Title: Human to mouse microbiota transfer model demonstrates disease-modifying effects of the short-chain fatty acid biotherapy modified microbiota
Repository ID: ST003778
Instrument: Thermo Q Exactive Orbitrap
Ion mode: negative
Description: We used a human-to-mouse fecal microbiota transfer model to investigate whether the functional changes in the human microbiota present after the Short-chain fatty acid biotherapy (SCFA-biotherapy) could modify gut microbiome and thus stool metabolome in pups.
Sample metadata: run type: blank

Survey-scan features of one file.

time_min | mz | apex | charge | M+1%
27.79 | 220.1788 | 5.5e4 | - | -
27.79 | 88.0402 | 4.4e4 | - | -
27.82 | 783.4593 | 1.1e5 | 1 | 51
27.82 | 140.0716 | 5.9e4 | - | -
27.82 | 119.0349 | 3.2e4 | - | -
27.83 | 271.0612 | 8.2e4 | - | -
27.85 | 312.1722 | 6.4e4 | - | -
27.85 | 163.1129 | 5.8e4 | - | -
27.85 | 94.9847 | 3.8e4 | - | -
27.86 | 122.0360 | 9.7e4 | - | -
27.86 | 451.2630 | 9.2e4 | - | -
27.86 | 98.0246 | 7.9e4 | - | -
27.86 | 147.0673 | 7.0e4 | - | -
27.86 | 417.9759 | 6.0e4 | - | -
27.86 | 569.2636 | 5.9e4 | - | -
27.88 | 158.9345 | 5.3e4 | - | -
27.88 | 283.2518 | 5.1e4 | - | -
27.89 | 164.8997 | 6.8e4 | - | -
27.89 | 172.9578 | 5.6e4 | - | -
27.91 | 538.2906 | 1.6e5 | - | -
27.91 | 255.2775 | 7.4e4 | - | -
27.91 | 294.1348 | 7.0e4 | - | -
27.91 | 105.0456 | 6.7e4 | - | -
27.91 | 125.0355 | 6.3e4 | - | -
27.91 | 903.6610 | 6.2e4 | - | -
27.91 | 513.8298 | 5.9e4 | - | -
27.91 | 295.2279 | 5.9e4 | - | -
27.91 | 127.0400 | 5.1e4 | - | -
27.91 | 170.0281 | 4.6e4 | - | -
27.91 | 482.3326 | 3.8e4 | - | -
27.96 | 185.1547 | 7.2e4 | - | -
27.97 | 440.8598 | 1.2e5 | - | -
27.97 | 451.3937 | 7.9e4 | - | -
27.97 | 500.8184 | 6.5e4 | - | -
27.97 | 274.1814 | 4.2e4 | - | -
27.99 | 163.0512 | 8.6e4 | - | -
27.99 | 255.1970 | 6.5e4 | - | -
27.99 | 417.9756 | 6.4e4 | - | -
28.00 | 94.9928 | 1.6e5 | - | -
28.00 | 738.5117 | 4.1e4 | - | -
28.00 | 154.9424 | 3.6e4 | - | -
28.02 | 222.9148 | 1.5e5 | - | -
28.02 | 138.0560 | 6.1e4 | - | -
28.02 | 180.9581 | 4.1e4 | - | -
28.02 | 139.0071 | 3.5e4 | - | -
28.03 | 416.8415 | 8.5e4 | - | -
28.03 | 966.6662 | 5.6e4 | - | -
28.03 | 434.8429 | 4.9e4 | - | -
28.03 | 129.0192 | 3.6e4 | - | -
28.05 | 262.9072 | 1.1e5 | - | -
28.05 | 140.9655 | 6.2e4 | - | -
28.05 | 784.4632 | 5.7e4 | - | -
28.05 | 277.2173 | 5.5e4 | - | -
28.05 | 111.0199 | 5.3e4 | - | -
28.05 | 212.0752 | 4.8e4 | - | -
28.05 | 378.8861 | 4.7e4 | - | -
28.05 | 615.2388 | 4.1e4 | - | -
28.06 | 328.8793 | 1.1e5 | - | -
28.06 | 105.9359 | 8.5e4 | - | -
28.06 | 356.9037 | 4.8e4 | - | -
28.08 | 506.8319 | 8.2e4 | - | -
28.08 | 484.8502 | 6.6e4 | - | -
28.08 | 823.4791 | 5.4e4 | - | -
28.08 | 249.1496 | 5.1e4 | - | -
28.10 | 310.8776 | 1.4e5 | - | -
28.10 | 220.1362 | 4.3e4 | - | -
28.10 | 153.0377 | 3.4e4 | - | -
28.11 | 200.9419 | 5.6e4 | - | -
28.11 | 225.1246 | 5.2e4 | - | -
28.11 | 141.0194 | 4.0e4 | - | -
28.13 | 579.2741 | 7.8e4 | - | -
28.14 | 155.0825 | 4.9e4 | - | -
28.14 | 287.1616 | 4.4e4 | - | -
28.14 | 492.8700 | 4.2e4 | - | -
28.16 | 123.0563 | 1.5e5 | - | -
28.16 | 118.0410 | 1.5e5 | - | -
28.16 | 110.0357 | 1.5e5 | - | -
28.16 | 134.0361 | 1.3e5 | - | -
28.16 | 124.0515 | 1.2e5 | - | -
28.16 | 159.0670 | 1.2e5 | - | -
28.16 | 111.0563 | 1.2e5 | - | -
28.16 | 105.0458 | 1.0e5 | - | -
28.16 | 133.0518 | 1.0e5 | - | -
28.16 | 127.0511 | 7.8e4 | - | -
28.16 | 85.9994 | 5.6e4 | - | -
28.16 | 120.0454 | 5.3e4 | - | -
28.16 | 113.0355 | 4.8e4 | - | -
28.16 | 119.0349 | 4.4e4 | - | -
28.16 | 210.0787 | 4.4e4 | - | -
28.17 | 619.2924 | 5.3e4 | - | -
28.17 | 253.1439 | 4.1e4 | - | -
28.17 | 94.9847 | 3.4e4 | - | -
28.19 | 289.1599 | 7.4e4 | - | -
28.20 | 214.8327 | 1.0e5 | - | -
28.20 | 716.4723 | 6.9e4 | - | -
28.20 | 182.0093 | 4.6e4 | - | -
28.20 | 213.1607 | 3.8e4 | - | -
28.22 | 513.8314 | 6.5e4 | - | -
28.22 | 222.0772 | 5.3e4 | - | -
28.23 | 140.9192 | 7.9e4 | - | -
28.23 | 164.8998 | 7.2e4 | - | -
28.23 | 763.4731 | 4.8e4 | - | -
28.23 | 168.0576 | 3.9e4 | - | -
28.25 | 513.2881 | 5.5e4 | - | -
28.25 | 129.0193 | 3.7e4 | - | -
28.26 | 427.0696 | 8.7e4 | - | -
28.26 | 308.0027 | 8.0e4 | - | -
28.26 | 245.0126 | 7.9e4 | - | -
28.26 | 142.9171 | 7.2e4 | - | -
28.26 | 214.9838 | 6.6e4 | - | -
28.26 | 251.1482 | 6.3e4 | - | -
28.26 | 246.8981 | 5.1e4 | - | -
28.26 | 355.1874 | 5.1e4 | - | -
28.26 | 87.8554 | 4.1e4 | - | -
28.28 | 529.0088 | 1.6e5 | - | -
28.28 | 96.9598 | 1.5e5 | - | -
28.28 | 230.9857 | 1.3e5 | - | -
28.28 | 132.8677 | 1.2e5 | - | -
28.28 | 224.3405 | 1.1e5 | - | -
28.28 | 307.5057 | 1.1e5 | - | -
28.28 | 172.9874 | 9.3e4 | - | -
28.28 | 309.1222 | 7.8e4 | - | -
28.28 | 246.0202 | 7.7e4 | - | -
28.28 | 212.8347 | 7.6e4 | - | -
28.28 | 266.1512 | 6.0e4 | - | -
28.28 | 134.0472 | 4.7e4 | - | -
28.28 | 379.8809 | 4.6e4 | - | -
28.28 | 297.1528 | 4.3e4 | - | -
28.30 | 94.9928 | 1.4e5 | - | -
28.30 | 592.2616 | 1.0e5 | 2 | 45
28.30 | 162.3289 | 9.5e4 | - | -
28.30 | 479.1773 | 7.8e4 | - | -
28.30 | 286.0786 | 6.7e4 | - | -
28.30 | 159.9759 | 6.5e4 | - | -
28.30 | 167.0349 | 5.6e4 | - | -
28.30 | 903.6617 | 5.3e4 | - | -
28.30 | 236.1743 | 4.8e4 | - | -
28.30 | 295.2281 | 4.1e4 | - | -
28.33 | 207.1391 | 6.2e4 | - | -
28.34 | 557.2921 | 7.8e4 | - | -
28.34 | 169.8340 | 7.2e4 | - | -
28.34 | 100.0014 | 5.4e4 | - | -
28.34 | 172.9580 | 4.7e4 | - | -
28.34 | 127.0763 | 4.2e4 | - | -
28.36 | 166.9837 | 6.4e4 | - | -
28.36 | 409.0602 | 5.4e4 | - | -
28.36 | 170.9968 | 5.1e4 | - | -
28.37 | 534.2556 | 1.1e5 | - | -
28.37 | 110.0358 | 8.2e4 | - | -
28.37 | 111.0199 | 6.4e4 | - | -
28.37 | 286.1773 | 5.0e4 | - | -
28.37 | 113.0356 | 4.5e4 | - | -
28.37 | 172.9703 | 4.4e4 | - | -
28.39 | 738.5125 | 6.8e4 | - | -
28.39 | 146.0247 | 4.9e4 | - | -
28.39 | 144.0454 | 4.4e4 | - | -
28.39 | 473.2805 | 3.6e4 | - | -
28.39 | 96.9848 | 3.5e4 | - | -
28.40 | 308.0028 | 1.2e5 | - | -
28.40 | 123.9886 | 8.0e4 | - | -
28.40 | 112.0403 | 5.7e4 | - | -
28.40 | 846.4565 | 4.1e4 | - | -
28.42 | 136.0402 | 3.8e4 | - | -
28.42 | 155.0825 | 3.4e4 | - | -
28.43 | 100.9889 | 4.3e4 | - | -
28.43 | 274.1814 | 4.0e4 | - | -
28.45 | 119.0501 | 4.1e4 | - | -
28.47 | 550.9900 | 6.7e4 | - | -
28.47 | 267.5271 | 5.5e4 | - | -
28.47 | 297.1528 | 3.9e4 | - | -
28.48 | 243.1964 | 5.2e4 | - | -
28.50 | 160.9114 | 3.8e4 | - | -
28.51 | 163.1128 | 4.7e4 | - | -
28.51 | 530.0120 | 4.6e4 | - | -
28.53 | 784.4631 | 3.4e4 | - | -
28.54 | 255.1970 | 4.1e4 | - | -
28.56 | 100.0403 | 4.0e4 | - | -
28.57 | 355.1878 | 4.6e4 | - | -
28.57 | 223.7983 | 3.5e4 | - | -
28.57 | 120.0453 | 3.4e4 | - | -
28.59 | 121.0518 | 5.9e4 | - | -
28.59 | 759.4208 | 3.8e4 | - | -
28.61 | 130.0409 | 7.7e4 | - | -
28.61 | 150.0672 | 7.5e4 | - | -
28.61 | 118.0409 | 7.2e4 | - | -
28.61 | 122.0360 | 6.5e4 | - | -
28.61 | 110.0358 | 6.4e4 | - | -
28.61 | 105.0457 | 4.5e4 | - | -
28.61 | 158.9118 | 3.8e4 | - | -
28.62 | 145.0516 | 1.5e5 | - | -
28.62 | 151.9975 | 7.1e4 | - | -
28.62 | 203.8688 | 3.6e4 | - | -
28.62 | 134.0724 | 3.3e4 | - | -
28.75 | 169.9287 | 1.2e5 | - | -
28.78 | 228.9114 | 3.6e4 | - | -
28.86 | 136.0515 | 1.6e5 | - | -
28.86 | 91.0301 | 1.3e5 | - | -
28.86 | 163.0622 | 1.2e5 | - | -
28.86 | 92.0253 | 1.2e5 | - | -
28.86 | 120.0566 | 1.0e5 | - | -
